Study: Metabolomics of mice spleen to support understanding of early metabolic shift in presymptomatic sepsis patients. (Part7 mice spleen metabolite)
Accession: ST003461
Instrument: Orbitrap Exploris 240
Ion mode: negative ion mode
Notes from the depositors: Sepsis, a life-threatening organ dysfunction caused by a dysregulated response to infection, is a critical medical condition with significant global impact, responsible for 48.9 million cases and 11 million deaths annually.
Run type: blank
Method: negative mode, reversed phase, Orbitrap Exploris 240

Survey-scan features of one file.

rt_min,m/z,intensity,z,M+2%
10.20,530.793,2.7e4,-,-
10.20,130.939,2.6e4,-,-
10.21,262.858,3.0e4,-,-
10.22,218.952,4.3e4,-,-
10.22,333.865,3.7e4,-,-
10.22,687.755,3.2e4,-,-
10.23,124.891,3.9e4,-,-
10.23,105.017,3.2e4,-,-
10.23,237.959,2.8e4,-,-
10.23,319.890,2.7e4,-,-
10.25,224.909,4.1e4,-,-
10.25,790.696,3.7e4,-,-
10.25,522.776,3.2e4,-,-
10.25,209.918,3.0e4,-,-
10.25,176.949,2.8e4,-,-
10.25,748.725,2.8e4,-,-
10.25,337.875,2.6e4,-,-
10.25,129.933,2.6e4,-,-
10.26,488.778,4.1e4,-,-
10.26,156.895,3.4e4,-,-
10.26,451.808,3.3e4,-,-
10.26,493.819,3.0e4,-,-
10.26,341.195,3.0e4,-,-
10.27,219.951,9.2e4,-,-
10.27,594.838,4.0e4,-,-
10.27,189.940,3.2e4,-,-
10.28,102.934,7.6e4,-,-
10.28,233.890,3.9e4,-,-
10.28,147.939,3.9e4,-,-
10.28,261.881,3.3e4,-,-
10.29,271.874,3.8e4,-,-
10.29,434.153,3.4e4,-,-
10.29,130.984,3.2e4,-,-
10.29,710.724,2.8e4,-,-
10.29,444.182,2.3e4,-,-
10.30,299.259,4.5e4,-,-
10.30,256.867,4.1e4,-,-
10.30,293.179,3.6e4,-,-
10.31,155.897,3.6e4,-,-
10.31,477.778,3.1e4,-,-
10.31,417.850,3.1e4,-,-
10.31,114.949,3.1e4,-,-
10.31,348.839,3.0e4,-,-
10.31,141.936,2.9e4,-,-
10.31,690.695,2.5e4,-,-
10.32,328.891,3.2e4,-,-
10.32,186.853,2.9e4,-,-
10.32,321.872,2.3e4,-,-
10.33,121.923,3.8e4,-,-
10.33,306.908,3.2e4,-,-
10.33,630.766,3.1e4,-,-
10.33,105.017,3.0e4,-,-
10.34,330.827,3.2e4,-,-
10.34,318.891,2.6e4,-,-
10.35,407.879,4.0e4,-,-
10.35,276.896,3.4e4,-,-
10.35,657.717,2.9e4,-,-
10.35,129.933,2.8e4,-,-
10.35,561.866,2.4e4,-,-
10.37,219.951,9.5e4,-,-
10.37,598.854,5.9e4,-,-
10.37,793.691,4.1e4,-,-
10.37,344.864,4.0e4,-,-
10.37,202.929,2.8e4,-,-
10.38,209.919,3.8e4,-,-
10.38,251.915,3.4e4,-,-
10.38,522.776,3.1e4,-,-
10.38,162.933,3.0e4,-,-
10.38,191.946,2.8e4,-,-
10.39,292.883,3.5e4,-,-
10.39,165.894,3.3e4,-,-
10.39,262.858,3.2e4,-,-
10.39,148.939,2.7e4,-,-
10.39,488.807,2.6e4,-,-
10.39,237.959,2.4e4,-,-
10.40,159.887,3.8e4,-,-
10.40,89.941,3.2e4,-,-
10.40,455.787,3.0e4,-,-
10.40,199.851,2.4e4,-,-
10.41,157.863,3.4e4,-,-
10.41,309.174,3.0e4,-,-
10.41,394.818,2.9e4,-,-
10.41,170.833,2.7e4,-,-
10.41,525.771,2.7e4,-,-
10.41,115.957,2.6e4,-,-
10.42,673.742,4.9e4,-,-
10.42,325.907,4.5e4,-,-
10.42,294.880,4.2e4,-,-
10.42,538.801,3.5e4,-,-
10.42,579.812,3.3e4,-,-
10.42,611.718,3.2e4,-,-
10.42,483.792,3.2e4,-,-
10.42,602.765,2.6e4,-,-
10.43,102.933,6.6e4,-,-
10.43,541.824,4.0e4,-,-
10.43,744.785,3.6e4,-,-
10.43,333.865,3.0e4,-,-
10.43,228.897,2.7e4,-,-
10.43,214.926,2.7e4,-,-
10.43,426.104,2.7e4,-,-
10.44,617.768,3.7e4,-,-
10.44,748.724,3.4e4,-,-
10.44,450.843,3.4e4,-,-
10.44,204.897,2.8e4,-,-
10.44,591.761,2.6e4,-,-
10.45,171.947,3.3e4,-,-
10.45,766.695,3.3e4,-,-
10.45,535.807,3.2e4,-,-
10.45,348.839,3.1e4,-,-
10.45,494.817,3.0e4,-,-
10.45,215.876,2.6e4,-,-
10.47,678.796,3.6e4,-,-
10.47,238.858,3.5e4,-,-
10.47,274.960,3.2e4,-,-
10.47,722.792,3.0e4,-,-
10.47,290.890,2.7e4,-,-
10.49,372.901,4.8e4,-,-
10.49,251.938,4.3e4,-,-
10.49,271.874,4.0e4,-,-
10.49,203.074,3.7e4,-,-
10.49,141.868,3.6e4,-,-
10.49,556.720,3.0e4,-,-
10.49,454.135,2.8e4,-,-
10.49,630.765,2.6e4,-,-
10.50,141.936,3.2e4,-,-
10.50,191.946,3.0e4,-,-
10.50,187.873,2.8e4,-,-
10.50,257.905,2.6e4,-,-
10.51,102.934,8.4e4,-,-
10.51,259.872,5.3e4,-,-
10.51,312.837,5.0e4,-,-
10.51,235.827,4.8e4,-,-
10.51,114.949,4.1e4,-,-
10.51,284.878,3.3e4,-,-
10.51,176.949,3.0e4,-,-
10.51,507.876,3.0e4,-,-
10.52,582.881,3.6e4,-,-
10.52,221.842,3.2e4,-,-
10.52,464.879,3.1e4,-,-
10.52,181.907,3.0e4,-,-
10.52,328.890,3.0e4,-,-
10.52,344.864,2.7e4,-,-
10.52,193.997,2.6e4,-,-
10.52,126.905,2.6e4,-,-
10.52,526.774,2.5e4,-,-
10.53,390.873,5.1e4,-,-
10.53,288.937,4.1e4,-,-
10.53,146.884,3.5e4,-,-
10.54,178.961,4.1e4,-,-
10.54,594.838,4.0e4,-,-
10.54,690.750,3.8e4,-,-
10.54,130.984,3.7e4,-,-
10.54,468.816,3.6e4,-,-
10.54,532.788,3.1e4,-,-
10.54,123.911,2.5e4,-,-
10.55,669.750,4.2e4,-,-
10.55,189.940,3.3e4,-,-
10.55,319.890,2.8e4,-,-
10.55,527.808,2.7e4,-,-
10.55,214.880,2.6e4,-,-
10.57,155.897,3.2e4,-,-
10.57,494.815,2.6e4,-,-
10.57,386.859,2.6e4,-,-
10.58,178.904,3.7e4,-,-
10.58,170.833,3.3e4,-,-
10.60,184.890,4.7e4,-,-
10.60,598.779,3.8e4,-,-
10.60,124.891,3.6e4,-,-
10.60,350.858,2.9e4,-,-
10.60,276.896,2.5e4,-,-
10.61,201.867,5.4e4,-,-
10.61,544.819,3.9e4,-,-
10.61,199.851,3.5e4,-,-
10.61,418.846,3.4e4,-,-
10.61,597.790,3.3e4,-,-
10.61,321.872,3.1e4,-,-
10.61,100.953,3.0e4,-,-
10.62,175.962,5.5e4,-,-
10.62,218.952,3.7e4,-,-
10.62,690.750,3.5e4,-,-
10.62,678.797,3.3e4,-,-
10.62,223.951,3.2e4,-,-
10.62,147.935,2.9e4,-,-
10.63,327.831,4.4e4,-,-
10.63,464.803,4.4e4,-,-
10.63,748.724,3.3e4,-,-
10.63,790.695,3.3e4,-,-
10.63,330.827,3.2e4,-,-
10.63,497.814,3.0e4,-,-
10.63,89.941,2.8e4,-,-
10.63,344.864,2.7e4,-,-
10.63,231.939,2.7e4,-,-
10.64,355.850,4.1e4,-,-
10.64,342.824,3.2e4,-,-
10.64,756.741,2.8e4,-,-
10.65,518.831,4.3e4,-,-
10.65,517.779,4.2e4,-,-
10.65,464.164,3.9e4,-,-
10.65,557.871,3.5e4,-,-
10.65,403.850,2.8e4,-,-
